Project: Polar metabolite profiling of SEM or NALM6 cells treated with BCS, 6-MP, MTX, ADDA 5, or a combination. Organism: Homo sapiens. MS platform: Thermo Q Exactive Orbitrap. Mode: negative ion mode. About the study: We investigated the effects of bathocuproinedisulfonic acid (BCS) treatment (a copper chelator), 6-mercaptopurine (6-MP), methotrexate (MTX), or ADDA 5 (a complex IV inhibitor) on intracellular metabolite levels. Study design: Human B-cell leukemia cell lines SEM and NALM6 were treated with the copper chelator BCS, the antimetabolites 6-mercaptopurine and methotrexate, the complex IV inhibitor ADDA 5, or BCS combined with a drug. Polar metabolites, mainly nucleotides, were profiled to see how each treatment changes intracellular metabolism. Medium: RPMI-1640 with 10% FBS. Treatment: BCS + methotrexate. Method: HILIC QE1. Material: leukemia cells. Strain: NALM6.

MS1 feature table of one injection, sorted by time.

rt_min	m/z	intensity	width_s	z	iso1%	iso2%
8.42	432.061	1.5e6	6	-	-	-
8.42	245.972	1.4e6	5	-	-	-
8.42	233.030	1.4e6	3	-	-	-
8.42	255.233	1.3e6	6	-	-	-
8.42	141.019	1.2e6	16	-	-	-
8.42	349.042	1.2e6	3	-	-	-
8.42	333.047	1.2e6	4	-	-	-
8.42	292.068	1.1e6	5	-	-	-
8.42	146.051	1.1e6	10	-	-	-
8.42	347.026	1.0e6	4	-	-	-
8.42	358.091	9.0e5	12	-	-	-
8.42	273.026	8.0e5	5	-	-	-
8.42	293.052	7.9e5	5	-	-	-
8.42	261.062	7.9e5	5	-	-	-
8.42	382.965	6.6e5	6	-	-	-
8.42	732.139	6.1e5	6	-	-	-
8.42	278.999	5.9e5	5	-	-	-
8.42	391.088	5.8e5	14	-	-	-
8.42	363.038	5.4e5	5	-	-	-
8.42	276.073	5.4e5	5	-	-	-
8.42	338.074	5.3e5	5	-	-	-
8.42	319.079	5.2e5	5	-	-	-
8.42	235.046	5.0e5	5	-	-	-
8.42	140.983	4.6e5	6	-	-	-
8.42	254.982	4.3e5	5	-	-	-
8.42	332.076	4.2e5	5	-	-	-
8.42	303.036	4.1e5	5	-	-	-
8.42	259.046	4.1e5	6	-	-	-
8.42	229.036	3.9e5	5	-	-	-
8.42	458.059	3.7e5	5	-	-	-
8.42	391.053	3.7e5	5	-	-	-
8.42	361.023	3.6e5	5	-	-	-
8.42	390.050	3.5e5	5	-	-	-
8.42	291.083	3.5e5	5	-	-	-
8.42	262.019	3.5e5	5	-	-	-
8.42	279.062	3.3e5	5	-	-	-
8.42	450.089	3.3e5	6	-	-	-
8.42	249.026	3.2e5	5	-	-	-
8.42	317.052	3.2e5	5	-	-	-
8.45	190.036	1.7e6	29	-	-	-
